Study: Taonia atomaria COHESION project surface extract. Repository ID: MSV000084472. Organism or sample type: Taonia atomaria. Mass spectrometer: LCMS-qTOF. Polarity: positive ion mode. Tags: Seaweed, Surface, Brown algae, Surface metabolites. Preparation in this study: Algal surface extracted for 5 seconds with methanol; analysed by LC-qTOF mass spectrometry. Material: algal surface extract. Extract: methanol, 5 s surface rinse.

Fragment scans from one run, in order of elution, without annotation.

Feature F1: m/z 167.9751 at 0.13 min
149.0233	999
116.9663	546
121.0284	187
139.9820	187
80.9452	175
144.9610	157
98.9556	109
154.9682	96
134.9772	89
150.0269	85
130.9819	80
126.9501	76
146.9610	70
128.9505	68
114.9704	59
167.9772	55
115.9694	52
118.0346	44
84.9600	44
108.9399	44
90.9027	43
136.9453	36
81.9452	35
138.9875	35
131.9536	32
79.9488	31
97.0078	29
128.0193	28

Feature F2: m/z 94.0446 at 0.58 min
80.0346	999
71.0293	646
58.9980	206
81.0335	162
77.0083	137
89.0397	94
82.0138	82
62.0242	72
69.0272	50
83.0381	37
92.0435	20

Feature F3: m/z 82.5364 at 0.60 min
80.0347	999
71.0291	458
58.9977	75
72.0275	44

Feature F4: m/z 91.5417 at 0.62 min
80.0348	999
89.0400	348
71.0294	282
90.0383	47
58.9977	30
72.0278	28

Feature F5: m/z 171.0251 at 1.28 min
146.0302	999
116.9659	944
122.0193	782
128.9509	725
97.0080	713
150.0141	674
118.0350	660
130.9814	567
123.0139	555
99.0031	477
110.0092	455
128.0183	380
125.0027	324
104.0095	290
148.0252	287
88.0137	275
55.9343	267
120.0236	265
144.9968	259
144.9608	256
132.0044	226
154.9920	197
94.9604	190
80.9446	189
134.9772	181
108.9580	176
128.9879	175
102.0128	167

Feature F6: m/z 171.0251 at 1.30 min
146.9603	999
116.9669	929
122.0193	880
146.0294	796
150.0139	739
130.9813	634
128.9508	621
132.0037	617
118.0355	583
123.0137	563
97.0077	532
110.0079	420
99.0033	409
80.9452	382
125.0025	337
148.9764	317
55.9347	270
104.0086	266
134.9764	257
88.0138	242
144.9607	239
148.0267	237
112.0071	203
120.0230	195
141.9786	176
147.0311	167
81.9455	158
140.9817	148

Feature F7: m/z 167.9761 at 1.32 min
149.0234	999
121.0284	168
116.9665	154
150.0267	80
80.9452	71
139.9829	69
144.9612	58
120.0801	51
98.9560	42
146.0295	31
65.0389	25
128.0199	25
126.9506	23
134.9765	23
154.9691	21
110.0087	21
93.0332	20

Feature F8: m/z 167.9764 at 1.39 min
149.0230	999
121.0282	215
116.9659	160
150.0262	93
144.9606	67
139.9813	58
80.9448	52
93.0336	39
98.9555	33
146.0293	33
134.9758	26
130.9815	23
110.0081	23
84.9593	23
118.0340	22
126.9503	21
65.0387	20

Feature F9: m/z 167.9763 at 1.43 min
149.0229	999
121.0283	187
116.9660	152
150.0262	100
80.9450	76
139.9819	61
144.9608	53
146.0297	45
98.9556	33
154.9685	28
146.9604	26
118.0352	25
93.0336	23
134.9767	23
110.0084	22
126.9505	22

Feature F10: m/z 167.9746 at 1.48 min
149.0233	999
121.0283	214
116.9665	166
150.0270	96
80.9452	74
139.9819	69
144.9606	60
98.9557	39
146.0301	37
146.9613	28
122.0308	28
93.0340	28
130.9826	26
110.0089	21
134.9769	21
154.9694	21

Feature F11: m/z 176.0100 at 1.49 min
125.0025	999
97.0080	611
106.9920	556
116.9765	355
148.0185	123
143.0128	99
78.9971	77
130.0081	67
115.0754	60
152.9976	54
97.9688	53
176.0135	39
146.0299	38
120.0249	36
123.0140	36
134.9878	31
108.9579	31
72.9868	30
118.0356	30
128.9512	29
55.9351	28
131.9737	27
158.0044	24
126.9693	23
88.9822	22
154.9641	21

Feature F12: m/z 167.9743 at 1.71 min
149.0231	999
116.9660	205
121.0282	189
150.0263	98
144.9612	91
139.9819	74
80.9449	69
98.9552	52
154.9691	45
146.0293	39
65.0388	35
93.0335	33
122.0185	29
134.9772	28
123.0136	23
118.0344	22
126.9508	20

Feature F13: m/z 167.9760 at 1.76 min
149.0234	999
121.0283	202
116.9664	192
150.0268	94
139.9824	87
144.9612	83
80.9450	81
98.9553	51
146.0306	44
134.9767	36
154.9684	35
65.0385	32
126.9511	28
128.9506	26
118.0354	25
115.9711	25
146.9613	25
167.9767	23
130.9814	22
93.0333	22

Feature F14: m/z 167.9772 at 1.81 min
149.0234	999
121.0284	205
116.9664	194
80.9451	109
139.9826	94
144.9614	93
150.0268	92
98.9555	46
146.0309	42
146.9620	35
134.9774	34
93.0336	33
130.9819	30
154.9689	28
65.0386	25
126.9507	22
128.0199	21

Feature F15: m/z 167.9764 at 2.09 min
149.0231	999
116.9658	198
121.0284	173
144.9611	111
150.0271	91
139.9818	89
80.9450	83
98.9554	44
146.0290	39
134.9764	37
154.9693	34
167.9770	31
126.9503	30
110.0086	30
65.0387	24
146.9610	22
93.0335	22
97.0072	22

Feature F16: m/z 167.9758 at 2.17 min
149.0234	999
116.9664	301
121.0283	215
80.9449	135
139.9823	121
144.9608	100
150.0268	83
98.9557	58
146.0295	41
134.9765	40
126.9509	37
167.9771	36
154.9694	31
130.9815	25
117.9663	24

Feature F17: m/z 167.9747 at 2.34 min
149.0231	999
116.9658	285
121.0283	204
139.9822	140
80.9449	138
144.9610	126
150.0268	109
98.9559	60
134.9756	54
154.9684	50
146.0297	49
126.9512	40
167.9769	36
110.0087	24
138.9884	24
65.0384	22
123.0133	22
130.9831	22
122.0191	22
93.0326	21

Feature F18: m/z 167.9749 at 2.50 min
149.0233	999
116.9659	362
121.0283	213
139.9819	153
80.9453	147
144.9609	141
98.9557	103
150.0262	85
134.9767	56
154.9695	55
146.0294	51
115.9699	43
114.9706	40
167.9768	40
126.9507	36
130.9815	31
108.9403	30
146.9589	28
90.9039	27
138.9898	26
65.0387	25
118.0342	24
128.9494	21

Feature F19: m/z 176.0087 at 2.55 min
125.0022	999
106.9921	756
97.0077	558
116.9762	465
78.9970	110
148.0175	108
143.0129	84
134.9867	48
120.0233	43
146.0292	41
130.0078	37
97.9685	36
88.9811	33
108.9586	28
63.0027	28
152.9973	25
126.0057	24
118.9638	23
55.9344	23
146.9610	23
110.0093	22
131.9733	20

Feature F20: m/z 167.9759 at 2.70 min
149.0234	999
116.9662	419
80.9449	214
121.0284	210
139.9822	173
144.9610	165
98.9555	140
150.0266	106
154.9689	78
134.9765	76
115.9705	47
126.9508	47
146.9605	46
117.9664	45
146.0296	43
130.9820	43
167.9770	43
114.9706	34
110.0086	33
138.9889	32
123.0142	31
108.9398	27
128.9505	27
65.0385	26
131.9524	24
93.0341	24
118.9622	23
127.1236	22

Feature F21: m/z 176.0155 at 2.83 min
125.0026	999
106.9920	679
97.0078	600
116.9763	475
78.9971	120
148.0176	108
143.0133	107
152.9971	72
130.0070	69
176.0133	49
88.9813	41
126.9681	41
123.0143	36
120.0235	36
72.9871	35
146.9612	33
158.0022	30
118.0352	26
55.9347	24
131.9743	23
134.9869	21

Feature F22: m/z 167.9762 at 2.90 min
149.0232	999
116.9662	543
144.9613	249
80.9449	223
139.9822	221
121.0281	181
98.9558	135
146.0298	111
150.0267	87
154.9695	79
134.9764	68
126.9509	67
167.9769	54
128.9504	46
114.9704	44
110.0089	33
123.0135	33
118.0353	31
130.9819	31
108.9399	30
142.9658	29
93.0333	29
117.9671	29
65.0392	28
131.9538	28
138.9880	26
136.9458	26
84.9594	24

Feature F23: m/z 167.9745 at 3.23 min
149.0236	999
116.9665	785
144.9614	303
139.9821	300
80.9454	263
121.0286	198
98.9559	115
134.9774	114
126.9510	88
150.0269	88
154.9692	81
146.0302	73
167.9775	69
65.0388	56
110.0085	50
130.9828	48
108.9396	47
84.9594	46
136.9451	43
142.9660	41
128.9508	41
123.0147	40
118.9632	38
79.9491	36
118.0357	34
131.9530	31
145.9615	31
132.9607	30

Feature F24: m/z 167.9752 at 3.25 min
149.0229	999
116.9659	599
144.9610	248
80.9450	241
139.9819	229
121.0285	184
98.9556	165
150.0264	84
126.9502	79
154.9691	71
167.9765	70
134.9760	62
130.9810	58
138.9888	54
146.0297	51
108.9394	42
128.0194	38
136.9454	36
84.9601	36
90.9031	32
110.0086	30
131.9536	26
117.9666	24
128.9509	23
97.0077	23
132.9803	22
122.0316	22
78.9496	21

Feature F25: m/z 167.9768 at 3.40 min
149.0235	999
116.9665	646
80.9449	336
144.9614	272
139.9822	266
121.0286	182
98.9556	142
150.0265	121
126.9506	112
134.9770	103
146.0295	80
154.9693	74
167.9768	65
114.9704	53
131.9530	48
122.0197	46
146.9616	46
123.0142	43
140.9842	35
117.9654	33
128.0192	33
136.9455	32
90.9033	32
110.0089	31
97.0074	30
108.9398	30
78.9497	30
93.0338	29

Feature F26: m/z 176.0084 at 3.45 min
125.0025	999
97.0079	564
106.9921	560
116.9759	343
148.0184	115
143.0135	94
152.9975	87
78.9968	83
131.9739	41
88.9818	37
134.9869	35
130.0076	34
123.0132	32
146.0295	30
158.0028	29
108.9589	28
72.9876	25
115.0175	25
97.9692	25
126.0062	22
63.0023	21

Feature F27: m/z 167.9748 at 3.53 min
149.0231	999
116.9664	895
139.9818	312
80.9452	305
144.9610	301
121.0281	173
98.9558	166
154.9690	130
134.9775	97
126.9502	92
150.0269	92
167.9780	88
146.0307	76
130.9817	69
108.9405	62
123.0139	60
131.9535	50
136.9468	45
110.0080	42
65.0388	41
146.9604	39
128.9508	39
79.9485	39
118.0344	39
128.0192	38
142.9653	33
137.9875	31
84.9595	31

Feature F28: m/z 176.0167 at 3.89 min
125.0026	999
106.9920	606
97.0078	546
116.9764	363
148.0183	109
143.0130	92
78.9972	87
152.9977	79
130.0085	57
146.0303	35
120.0231	32
176.0137	30
88.9813	30
123.0133	27
56.9655	23

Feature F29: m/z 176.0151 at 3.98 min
125.0023	999
106.9919	707
97.0079	530
116.9762	348
148.0184	148
78.9973	130
143.0124	80
152.9975	53
72.9869	47
88.9815	45
134.9876	41
126.9682	37
120.0233	33
176.0120	30
130.0066	25
146.0308	24
56.9651	23
115.0186	22

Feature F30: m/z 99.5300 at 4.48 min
60.0446	999
55.0545	108
70.0646	45

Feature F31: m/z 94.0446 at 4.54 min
53.0392	999
77.0395	536
56.9653	471
80.0348	250

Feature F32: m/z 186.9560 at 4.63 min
149.0234	999
139.0159	832
130.0100	367
137.9871	357
84.9593	338
165.9826	280
114.9703	257
112.0004	213
121.0044	183
152.9738	177
78.9499	146
102.9710	121
142.9650	107
157.0033	103
56.9647	90
79.9489	83
146.0278	73
162.0069	71
93.9894	70
119.9767	66
116.9668	65
130.9821	54
134.9648	48
150.0258	42
153.9744	42
140.0195	41
143.9648	40
125.9848	39

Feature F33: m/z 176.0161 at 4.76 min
125.0025	999
97.0079	570
106.9923	501
116.9763	292
148.0189	123
143.0128	67
78.9974	67
152.9975	46
120.0244	35
88.9812	29
134.9874	26
130.0084	25
55.9342	24
158.0027	23
122.0194	21
176.0132	21

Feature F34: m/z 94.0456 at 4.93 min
53.0393	999
77.0392	858
81.0353	278

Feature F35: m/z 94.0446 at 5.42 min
53.0393	999
77.0388	563
89.0392	100

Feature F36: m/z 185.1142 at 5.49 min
139.0152	999
149.0231	619
130.0102	359
121.0046	217
84.9598	203
102.9944	174
111.9988	143
132.9784	128
131.9823	111
93.9891	79
151.0254	74
126.9674	72
97.9685	68
162.0079	63
108.9587	56
167.0338	55
160.9724	55
113.9622	51
56.9642	49
118.9624	46
116.0128	41
141.9772	40
117.9652	38
96.9578	37
82.9424	36
94.9611	35
148.0208	29
142.9640	26

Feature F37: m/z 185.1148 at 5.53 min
139.0155	999
149.0234	672
130.0102	355
121.0049	270
84.9598	246
131.9825	150
102.9946	147
111.9995	137
132.9793	110
118.9629	75
130.9815	75
125.9863	73
150.0262	70
97.9692	69
142.0193	68
151.0272	67
56.9654	63
167.0339	61
95.9605	52
93.9885	46
108.9589	44
140.0170	41
116.0129	33
177.9812	33
160.9729	32
162.0081	32
159.9773	30
107.0067	28

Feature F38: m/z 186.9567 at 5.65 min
149.0232	999
139.0154	619
84.9596	200
130.0102	192
121.0047	142
111.9993	115
137.9870	106
102.9940	92
114.9710	81
165.9827	63
167.0340	63
152.9742	59
142.9664	50
116.0123	46
93.9892	44
151.0260	39
162.0077	37
153.9727	32
147.9711	32
78.9491	30
92.0269	28
96.9601	22
143.9656	21

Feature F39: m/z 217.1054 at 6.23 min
125.0027	999
176.0140	795
106.9924	680
217.1052	609
158.0030	567
116.9761	386
166.0298	334
148.0189	288
133.9286	260
61.0105	233
150.0155	226
154.9696	215
169.9505	210
130.0077	202
151.9385	190
132.0025	172
97.0079	168
146.9613	166
194.0241	121
152.9967	120
215.1245	114
156.9507	104
135.9284	103
92.9010	100
143.0141	78
171.9487	78
194.9896	74
78.9967	66

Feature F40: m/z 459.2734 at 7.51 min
299.1493	999
171.0138	942
121.0134	520
137.0082	422
153.0032	285
155.0188	279
281.1395	238
459.2751	175
297.1334	172
263.1292	169
222.0637	152
172.0143	107
279.1220	91
315.1449	90
91.0543	58
241.0016	55
222.9905	52
157.0615	52
203.1256	45
122.0132	39
210.9973	35
264.1313	33
457.2762	33
259.0135	33
139.0230	30
441.2643	26
313.1291	24
207.0868	24

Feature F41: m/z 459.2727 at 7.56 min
299.1487	999
171.0135	908
121.0135	462
137.0086	358
281.1380	271
155.0191	229
153.0031	198
459.2743	180
297.1333	160
263.1272	155
222.0634	125
91.0539	123
315.1440	97
172.0146	95
301.1483	82
279.1224	70
241.0009	57
189.0233	51
122.0133	49
207.0852	43
203.1253	41
222.9917	39
157.0610	36
457.2776	35
204.9803	35
210.9971	34
259.0117	32
261.1118	31

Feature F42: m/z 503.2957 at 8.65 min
443.2770	999
383.2557	768
503.2985	572
384.2585	207
500.3938	43
232.9800	41
385.2627	21

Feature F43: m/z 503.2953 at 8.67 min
443.2770	999
383.2558	876
503.2976	633
384.2574	193
234.8603	21

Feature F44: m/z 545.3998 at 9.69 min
545.4020	999
210.9974	424
62.9818	28
89.0598	16
229.0080	13
198.9607	10

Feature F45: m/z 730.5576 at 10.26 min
730.5615	999
232.9795	151
399.0071	60
250.9904	35
210.9977	33
406.3297	22
89.0594	19
133.0853	18
400.0106	10
428.3422	10
446.3470	10
233.9831	9
177.1118	9
502.3562	6
100.1125	6
360.3225	6
575.4998	5

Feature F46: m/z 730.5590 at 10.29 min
730.5624	999
232.9796	169
399.0060	86
250.9904	44
210.9971	32
133.0857	19
406.3283	17
233.9834	15
428.3368	13
177.1119	12
446.3443	9
520.3575	9
502.3493	7
89.0600	7
184.0744	6
45.0341	5

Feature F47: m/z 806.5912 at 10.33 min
806.5952	999
804.5767	130
184.0733	58
210.9988	28
502.3514	17
89.0585	11
504.3689	11
522.3801	11
310.9219	10
144.1010	8
701.5102	8
399.0062	8
118.0490	7
177.1129	6
133.0853	6
232.9802	6
189.0190	6
162.9065	6
473.2857	6
451.3050	6
637.4401	5
313.2728	5
323.2182	5
707.4832	5
203.1760	5

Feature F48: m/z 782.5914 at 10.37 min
782.5926	999
780.5777	165
210.9960	39
184.0713	33
389.0173	12
189.0165	12
285.2386	11
371.0052	10
451.3033	10
232.9781	9
313.2731	9
478.3556	8
521.3599	7
361.2722	7
196.9627	7
480.3708	7
401.3030	6
89.0591	5
218.9580	5
523.4871	5
677.5172	5

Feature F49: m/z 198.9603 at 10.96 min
108.9472	999
61.0107	982
106.9492	793
198.9610	394
196.9629	278
103.0209	90
156.9493	84
154.9521	58
63.0261	48
46.9958	45
158.1537	42
73.0284	42
181.9390	41
45.9878	40
118.0453	34

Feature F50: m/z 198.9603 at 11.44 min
61.0109	999
108.9471	947
106.9493	800
198.9608	411
196.9631	212
103.0213	64
156.9505	63
73.0284	58
183.9372	47
154.9515	47
63.0063	45
46.9956	40
71.0491	37
118.0438	34
64.0137	32
109.9501	21

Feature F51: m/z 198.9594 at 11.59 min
108.9472	999
61.0108	943
106.9491	810
198.9611	370
196.9633	185
103.0217	95
46.9950	89
156.9503	75
73.0287	53
154.9518	46
71.0490	41
63.0257	27
118.0462	26
75.0266	25
